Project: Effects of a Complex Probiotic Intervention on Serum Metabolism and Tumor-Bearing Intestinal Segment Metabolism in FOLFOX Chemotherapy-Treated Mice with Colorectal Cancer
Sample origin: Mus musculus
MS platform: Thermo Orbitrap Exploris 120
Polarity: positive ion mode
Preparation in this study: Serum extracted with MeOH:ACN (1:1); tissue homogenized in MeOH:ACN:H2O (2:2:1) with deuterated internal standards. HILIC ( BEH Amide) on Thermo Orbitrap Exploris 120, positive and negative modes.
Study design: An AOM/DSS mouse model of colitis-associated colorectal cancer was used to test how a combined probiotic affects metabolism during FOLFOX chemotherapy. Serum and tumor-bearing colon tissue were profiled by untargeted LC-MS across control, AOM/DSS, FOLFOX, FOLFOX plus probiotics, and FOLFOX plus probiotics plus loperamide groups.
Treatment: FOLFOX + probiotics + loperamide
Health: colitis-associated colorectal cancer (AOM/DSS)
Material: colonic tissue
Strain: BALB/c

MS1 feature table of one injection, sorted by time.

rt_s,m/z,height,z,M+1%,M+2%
205,906.776,1.0e6,-,-,-
205,968.776,6.5e5,-,-,-
205,990.758,5.4e5,-,-,-
205,329.007,4.1e5,-,-,-
205,734.852,4.0e5,-,-,-
205,610.863,3.6e5,-,-,-
205,276.914,3.4e5,-,-,-
205,411.010,3.3e5,-,-,-
205,1021.755,3.3e5,-,-,-
205,948.765,3.3e5,-,-,-
205,212.936,3.1e5,-,-,-
205,608.886,3.0e5,-,-,-
205,804.759,2.9e5,-,-,-
205,780.800,2.6e5,-,-,-
205,236.922,2.6e5,-,-,-
205,1032.746,2.6e5,-,-,-
205,926.784,2.3e5,-,-,-
205,356.856,3.1e5,-,-,-
205,720.775,2.7e5,-,-,-
205,203.102,2.6e5,-,-,-
206,319.895,8.3e5,-,-,-
206,290.884,5.2e5,-,-,-
206,425.859,3.5e5,-,-,-
206,441.891,2.1e5,-,-,-
206,256.090,1.8e5,-,-,-
206,103.095,1.7e5,-,-,-
207,210.133,5.2e5,-,-,-
207,359.888,4.1e5,-,-,-
207,260.197,2.5e5,-,-,-
207,375.957,2.1e5,-,-,-
207,401.898,1.8e5,-,-,-
207,144.102,1.3e6,-,-,-
207,331.932,1.3e6,-,-,-
207,246.156,1.2e6,-,-,-
207,371.924,8.1e5,-,-,-
207,265.960,7.6e5,-,-,-
207,307.970,7.5e5,-,-,-
207,129.066,7.1e5,-,-,-
207,437.896,6.9e5,-,-,-
207,347.963,6.8e5,-,-,-
207,413.935,4.6e5,-,-,-
207,160.133,4.6e5,-,-,-
207,274.187,4.5e5,-,-,-
207,453.927,3.2e5,-,-,-
207,519.899,2.7e5,-,-,-
207,477.889,2.5e5,-,-,-
207,539.915,2.3e5,-,-,-
207,261.144,2.2e5,-,-,-
207,667.861,2.0e5,-,-,-
207,350.937,1.9e5,-,-,-
207,495.937,1.9e5,-,-,-
207,174.148,1.9e5,-,-,-
207,477.914,1.8e5,-,-,-
207,729.862,1.7e5,-,-,-
207,499.897,1.7e5,-,-,-
207,127.098,1.7e5,-,-,-
208,188.176,2.2e6,1,10,-
208,116.082,1.9e6,-,-,-
208,204.123,8.7e5,1,11,-
208,132.083,6.2e5,-,-,-
208,288.203,5.3e5,-,-,-
208,76.039,3.9e5,-,-,-
208,160.097,3.5e5,-,-,-
208,202.006,3.0e5,-,-,-
208,332.206,2.6e5,-,-,-
208,365.105,2.3e5,-,-,-
208,172.133,2.2e5,-,-,-
208,389.974,1.9e5,-,-,-
208,137.071,1.7e5,-,-,-
208,225.967,1.7e5,-,-,-
209,99.055,1.9e6,-,-,-
209,332.193,5.7e5,-,-,-
209,125.082,5.3e5,-,-,-
209,70.065,3.0e5,-,-,-
209,190.097,2.9e5,-,-,-
209,127.123,2.9e5,-,-,-
209,125.107,1.9e5,-,-,-
209,72.081,1.4e6,-,-,-
209,190.144,1.1e6,-,-,-
209,142.134,6.2e5,-,-,-
209,246.119,5.5e5,-,-,-
209,102.066,4.4e5,-,-,-
209,132.085,3.6e5,-,-,-
209,119.118,3.3e5,-,-,-
209,464.262,3.2e5,-,-,-
209,295.934,2.7e5,-,-,-
209,131.081,2.6e5,-,-,-
209,75.055,2.5e5,-,-,-
209,248.149,2.3e5,-,-,-
209,229.962,1.8e5,-,-,-
209,74.071,1.8e5,-,-,-
210,166.053,7.1e5,-,-,-
210,246.108,6.0e5,-,-,-
210,190.993,4.1e5,-,-,-
210,212.974,4.1e5,-,-,-
210,220.093,3.0e5,-,-,-
210,318.939,2.5e5,-,-,-
210,335.927,2.5e5,-,-,-
210,184.920,2.4e5,-,-,-
210,252.967,2.3e5,-,-,-
210,242.075,2.0e5,-,-,-
210,367.143,1.8e5,-,-,-
211,206.048,4.9e5,-,-,-
211,384.150,3.4e5,-,-,-
211,270.156,3.4e5,-,-,-
211,253.924,3.3e5,-,-,-
211,189.970,1.9e5,-,-,-
212,230.113,2.3e6,-,-,-
212,288.167,7.9e5,-,-,-
212,230.125,6.8e5,-,-,-
212,275.135,4.6e5,-,-,-
212,354.077,2.9e5,-,-,-
212,310.113,2.8e5,-,-,-
212,274.092,2.5e5,-,-,-
212,174.087,1.5e6,-,-,-
212,178.107,1.2e6,1,9,-
212,332.095,5.0e5,-,-,-
212,402.969,3.7e5,-,-,-
212,120.011,3.5e5,-,-,-
212,256.094,2.6e5,-,-,-
212,160.108,2.6e5,-,-,-
212,149.042,2.4e5,-,-,-
212,424.951,2.4e5,-,-,-
212,199.119,2.1e5,-,-,-
212,403.963,1.7e5,-,-,-
213,217.129,2.8e6,1,8,-
213,169.058,2.6e6,-,-,-
213,359.091,2.6e6,1,10,-
213,253.015,2.6e6,-,-,-
213,241.095,2.1e6,-,-,-
213,213.022,2.1e6,-,-,-
213,263.077,1.6e6,-,-,-
213,318.986,1.3e6,-,-,-
213,273.043,1.3e6,-,-,-
213,295.025,1.1e6,-,-,-
213,101.071,1.0e6,-,-,-
213,379.007,1.0e6,-,-,-
213,381.073,8.4e5,-,-,-
213,527.142,6.8e5,-,-,-
213,231.109,6.6e5,-,-,-
213,521.283,6.4e5,1,30,-
213,207.014,4.7e5,-,-,-
213,709.345,4.6e5,-,-,-
213,185.032,4.3e5,-,-,-
213,298.000,4.2e5,-,-,-
213,306.159,4.0e5,-,-,-
213,400.990,3.7e5,-,-,-
213,444.069,3.6e5,-,-,-
213,358.979,3.3e5,-,-,-
213,232.165,3.3e5,-,-,-
213,226.079,2.8e5,-,-,-
213,441.095,2.8e5,-,-,-
213,88.021,2.7e5,-,-,-
213,248.160,2.3e5,-,-,-
213,381.982,2.3e5,-,-,-
213,231.032,2.2e5,-,-,-
213,331.172,2.1e5,-,-,-
213,268.989,2.1e5,-,-,-
213,170.024,2.0e5,-,-,-
213,204.098,1.8e5,-,-,-
213,375.235,1.8e5,-,-,-
213,297.005,1.7e5,-,-,-
214,406.132,2.0e6,1,15,-
214,422.106,3.8e5,-,-,-
214,276.018,3.6e5,-,-,-
214,80.049,3.2e5,-,-,-
214,105.068,3.2e5,-,-,-
214,218.150,1.8e6,1,9,-
214,318.065,7.4e5,-,-,-
214,359.204,5.5e5,-,-,-
214,340.047,4.4e5,-,-,-
214,240.132,4.3e5,-,-,-
214,145.108,3.5e5,-,-,-
214,109.102,3.4e5,-,-,-
214,215.139,3.4e5,-,-,-
214,287.146,3.3e5,-,-,-
214,316.175,3.2e5,-,-,-
214,260.197,2.5e5,-,-,-
214,255.978,2.3e5,-,-,-
214,253.999,2.2e5,-,-,-
214,424.029,2.1e5,-,-,-
214,171.995,1.9e5,-,-,-
214,277.038,1.8e5,-,-,-
215,133.061,2.5e6,-,-,-
215,177.024,1.7e6,-,-,-
215,106.050,1.4e6,-,-,-
215,150.014,8.2e5,-,-,-
215,267.134,5.1e5,-,-,-
215,318.191,4.9e5,-,-,-
215,345.076,4.4e5,-,-,-
215,203.114,3.8e5,-,-,-
215,232.017,3.6e5,-,-,-
215,170.129,3.3e5,-,-,-
215,337.981,3.3e5,-,-,-
215,238.999,3.1e5,-,-,-
215,187.071,2.8e5,-,-,-
215,173.103,2.4e5,-,-,-
215,277.960,2.2e5,-,-,-
215,361.942,2.2e5,-,-,-
215,304.049,2.0e5,-,-,-
